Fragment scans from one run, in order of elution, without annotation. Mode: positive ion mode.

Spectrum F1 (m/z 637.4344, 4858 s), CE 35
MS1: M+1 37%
strong (>30%): 619.560 618.941 587.527
medium (5-30%): 605.544 604.591 411.436

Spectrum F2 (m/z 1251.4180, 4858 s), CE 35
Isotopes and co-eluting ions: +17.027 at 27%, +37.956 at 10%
strong (>30%): 1233.751 1114.735 1106.025 1075.219 983.828 681.698 591.079
medium (5-30%): 1208.361 1044.781 1024.162 991.887 937.863 855.655 709.388 707.061

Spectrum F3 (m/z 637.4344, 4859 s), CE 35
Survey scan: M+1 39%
strong (>30%): 619.410 587.433
medium (5-30%): 605.482 411.330

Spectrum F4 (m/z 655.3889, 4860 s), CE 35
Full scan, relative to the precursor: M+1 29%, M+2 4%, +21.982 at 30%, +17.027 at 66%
strong (>30%): 637.545 636.554
medium (5-30%): 646.070 622.722 619.462 610.694 605.762 595.406 581.537 567.453 552.664 515.617 490.405 443.443 429.463 421.159 412.400 411.290 406.824 401.667 251.110
weak (<5%): 639.989 623.583 557.581 435.371 386.316 365.354 295.330

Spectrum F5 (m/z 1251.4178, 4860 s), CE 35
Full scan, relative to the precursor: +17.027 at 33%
strong (>30%): 1233.174 1214.672 1204.973 1112.469 1027.174 944.082 677.687 517.677
medium (5-30%): 1207.134 1182.839 1066.726 1042.185 948.789 922.976 447.431 381.319

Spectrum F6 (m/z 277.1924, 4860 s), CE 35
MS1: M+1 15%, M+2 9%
strong (>30%): 259.241
medium (5-30%): 249.219 235.182 231.266 193.093 192.077 191.047 179.022 177.068
weak (<5%): 233.246 205.133 151.134 147.057

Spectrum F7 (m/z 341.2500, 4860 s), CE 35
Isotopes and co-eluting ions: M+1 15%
strong (>30%): 323.257
weak (<5%): 247.255

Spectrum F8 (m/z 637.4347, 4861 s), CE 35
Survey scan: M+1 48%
strong (>30%): 619.546
medium (5-30%): 618.575 605.458 587.651 411.268
weak (<5%): 586.907

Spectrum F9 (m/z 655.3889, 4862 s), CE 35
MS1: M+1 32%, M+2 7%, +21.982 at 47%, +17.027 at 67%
strong (>30%): 637.592 636.592
medium (5-30%): 641.040 635.920 627.809 623.536 622.538 618.319 611.837 609.755 605.271 601.350 595.470 591.270 583.319 582.615 577.007 567.204 564.602 551.559 493.396 487.470 437.510 412.437 411.371 404.336 400.161 277.232

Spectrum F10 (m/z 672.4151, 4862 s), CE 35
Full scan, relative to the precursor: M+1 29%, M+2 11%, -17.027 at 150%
strong (>30%): 655.530 654.613 653.525 643.774 626.214 393.410
medium (5-30%): 658.408 640.387 610.707 609.257 597.996 594.464 585.734 570.330 560.378 555.867 553.283 550.886 466.309 463.466 455.093 441.812 398.268 369.316 368.364 330.293 305.372 297.025

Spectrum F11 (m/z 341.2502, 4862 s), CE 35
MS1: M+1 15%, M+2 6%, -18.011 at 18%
strong (>30%): 323.303
weak (<5%): 247.271

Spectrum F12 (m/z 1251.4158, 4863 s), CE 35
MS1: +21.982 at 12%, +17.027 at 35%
strong (>30%): 1233.320 1214.180 1013.948 947.475 929.474 916.312 881.994 488.372
medium (5-30%): 1232.680 1150.749 801.258

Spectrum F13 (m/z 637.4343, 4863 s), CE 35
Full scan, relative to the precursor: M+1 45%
strong (>30%): 619.578
medium (5-30%): 618.925 605.491 587.562 586.956 411.452

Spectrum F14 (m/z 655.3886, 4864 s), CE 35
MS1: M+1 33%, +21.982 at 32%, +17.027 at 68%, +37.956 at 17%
strong (>30%): 637.583 636.632 622.521
medium (5-30%): 645.562 639.928 633.752 623.604 619.436 611.253 609.415 608.652 604.736 599.311 591.128 577.510 569.507 568.589 515.074 512.244 507.333 501.362 481.809 443.935 412.446 411.481 337.309 309.335 289.057

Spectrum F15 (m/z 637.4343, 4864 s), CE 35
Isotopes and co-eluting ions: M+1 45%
strong (>30%): 620.507 619.448
medium (5-30%): 605.461 588.591 587.534 411.320

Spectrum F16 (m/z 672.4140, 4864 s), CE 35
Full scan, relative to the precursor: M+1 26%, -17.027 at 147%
strong (>30%): 655.616 654.627 653.411 639.741 482.774
medium (5-30%): 663.189 631.976 625.519 620.154 596.508 594.716 581.692 580.413 551.370 550.196 535.875 527.567 524.054 498.304 494.552 462.684 453.419 421.485 411.250 389.074 342.709 313.382 305.362

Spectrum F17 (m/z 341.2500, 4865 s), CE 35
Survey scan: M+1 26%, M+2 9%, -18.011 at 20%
strong (>30%): 323.373

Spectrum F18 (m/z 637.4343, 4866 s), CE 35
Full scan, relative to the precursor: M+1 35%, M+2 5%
strong (>30%): 619.434
medium (5-30%): 605.395 587.445 411.326

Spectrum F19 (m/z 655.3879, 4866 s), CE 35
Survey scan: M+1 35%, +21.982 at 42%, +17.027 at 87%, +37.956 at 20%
strong (>30%): 637.685 636.617 622.686
medium (5-30%): 652.736 621.408 619.172 611.377 597.499 595.591 568.775 561.744 559.330 551.305 543.348 535.093 500.519 491.389 441.491 429.516 426.460 412.389 411.162 397.261 389.263 382.745 379.260 359.417 337.280

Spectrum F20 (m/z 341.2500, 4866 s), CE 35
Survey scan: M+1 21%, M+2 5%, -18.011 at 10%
strong (>30%): 323.256
weak (<5%): 247.279 135.099

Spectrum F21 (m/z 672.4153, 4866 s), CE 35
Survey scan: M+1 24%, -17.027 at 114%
strong (>30%): 655.126 654.333 653.491 625.966 568.399 384.291
medium (5-30%): 649.542 648.817 644.525 639.595 636.821 596.647 595.559 591.001 578.131 571.852 542.541 541.299 527.634 514.963 464.212 456.374 442.488 421.225 340.848 325.282 313.199 236.992

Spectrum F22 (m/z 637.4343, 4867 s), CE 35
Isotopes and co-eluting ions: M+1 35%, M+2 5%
strong (>30%): 620.546 619.495
medium (5-30%): 605.465 588.645 587.528 411.365

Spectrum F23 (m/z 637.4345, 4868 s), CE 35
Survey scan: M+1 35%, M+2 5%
strong (>30%): 619.535
medium (5-30%): 618.587 605.633 587.592 411.346

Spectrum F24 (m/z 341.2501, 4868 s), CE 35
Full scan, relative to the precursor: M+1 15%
strong (>30%): 323.282
weak (<5%): 247.269 135.112

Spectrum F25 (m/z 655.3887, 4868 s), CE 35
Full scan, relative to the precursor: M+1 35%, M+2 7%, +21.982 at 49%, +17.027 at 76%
strong (>30%): 637.610 636.557
medium (5-30%): 646.671 627.643 623.731 622.603 618.799 612.549 608.688 585.887 581.518 551.430 540.212 517.184 514.704 511.522 509.726 507.212 494.818 479.223 443.277 413.177 412.427 325.005 323.085 313.168
weak (<5%): 483.404 455.474

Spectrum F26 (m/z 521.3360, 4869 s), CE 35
strong (>30%): 503.443 185.016

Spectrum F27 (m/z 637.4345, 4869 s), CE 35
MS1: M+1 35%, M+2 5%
strong (>30%): 620.555 619.516
medium (5-30%): 605.429 588.629 587.469
weak (<5%): 411.453

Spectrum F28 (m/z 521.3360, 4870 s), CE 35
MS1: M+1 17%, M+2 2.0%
strong (>30%): 503.484 185.008

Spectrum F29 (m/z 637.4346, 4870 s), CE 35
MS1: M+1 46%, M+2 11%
strong (>30%): 619.588 618.967
medium (5-30%): 605.487 587.550 411.371
weak (<5%): 427.410

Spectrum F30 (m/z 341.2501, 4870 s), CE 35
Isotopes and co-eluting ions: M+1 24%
strong (>30%): 323.291
weak (<5%): 247.201

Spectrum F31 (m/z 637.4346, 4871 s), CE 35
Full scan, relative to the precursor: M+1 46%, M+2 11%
strong (>30%): 620.603 619.532
medium (5-30%): 605.449 588.586 587.513 427.369 411.361

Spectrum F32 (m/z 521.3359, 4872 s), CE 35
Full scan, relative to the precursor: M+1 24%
strong (>30%): 503.438 185.143

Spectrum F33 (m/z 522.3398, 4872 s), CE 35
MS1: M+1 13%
strong (>30%): 504.438 503.490 185.034
medium (5-30%): 186.094

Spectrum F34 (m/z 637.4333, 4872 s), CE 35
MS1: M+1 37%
strong (>30%): 619.591
medium (5-30%): 618.955 605.567 587.519 427.361 411.427

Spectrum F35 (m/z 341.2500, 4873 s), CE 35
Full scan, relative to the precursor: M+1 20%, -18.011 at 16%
strong (>30%): 323.263

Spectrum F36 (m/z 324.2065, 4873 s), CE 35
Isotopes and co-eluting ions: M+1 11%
strong (>30%): 268.209

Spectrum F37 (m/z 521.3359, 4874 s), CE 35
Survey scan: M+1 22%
strong (>30%): 503.430 185.087
weak (<5%): 184.251

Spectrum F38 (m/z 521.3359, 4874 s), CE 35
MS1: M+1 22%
strong (>30%): 504.450 503.452 185.034
medium (5-30%): 186.014

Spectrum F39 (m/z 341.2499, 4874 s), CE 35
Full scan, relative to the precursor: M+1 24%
strong (>30%): 323.264
medium (5-30%): 247.304

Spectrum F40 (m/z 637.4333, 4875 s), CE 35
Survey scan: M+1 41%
strong (>30%): 619.597 618.914
medium (5-30%): 605.622 587.478 427.345
weak (<5%): 411.311

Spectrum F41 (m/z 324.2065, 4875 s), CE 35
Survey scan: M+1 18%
strong (>30%): 268.176

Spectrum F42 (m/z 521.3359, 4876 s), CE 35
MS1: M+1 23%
strong (>30%): 503.396 185.036

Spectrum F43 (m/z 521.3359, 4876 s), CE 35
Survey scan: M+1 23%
strong (>30%): 504.461 503.468 185.004
medium (5-30%): 186.026

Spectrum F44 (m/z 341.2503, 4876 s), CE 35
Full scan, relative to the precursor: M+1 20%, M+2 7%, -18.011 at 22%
strong (>30%): 323.260

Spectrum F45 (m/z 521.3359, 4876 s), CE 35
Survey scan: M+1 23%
strong (>30%): 505.459 504.392 185.058
medium (5-30%): 187.031 186.114

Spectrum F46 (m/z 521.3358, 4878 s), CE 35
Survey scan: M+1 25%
strong (>30%): 503.489 185.028
medium (5-30%): 502.819

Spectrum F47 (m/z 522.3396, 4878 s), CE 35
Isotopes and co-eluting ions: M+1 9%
strong (>30%): 504.404 503.478 185.032
medium (5-30%): 186.126

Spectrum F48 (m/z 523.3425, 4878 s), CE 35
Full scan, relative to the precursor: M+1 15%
strong (>30%): 505.483 186.052 185.039
medium (5-30%): 504.483 187.109

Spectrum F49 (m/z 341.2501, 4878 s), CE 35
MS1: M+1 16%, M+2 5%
strong (>30%): 323.259

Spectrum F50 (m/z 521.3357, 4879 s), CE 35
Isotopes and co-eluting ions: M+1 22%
strong (>30%): 503.432 185.002

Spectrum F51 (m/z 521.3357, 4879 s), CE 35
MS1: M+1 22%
strong (>30%): 503.459 185.059
medium (5-30%): 504.533 186.048

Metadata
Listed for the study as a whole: Petroselinum crispum, blank sample
Mass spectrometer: LTQ-FT (Thermo Fisher Scientific)
Run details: cultivar: Paramount; treatment: cultivation shelf grown, 15N labeled; organism: Petroselinum crispum; tissue: root
Title: LC-MS analysis of parsley
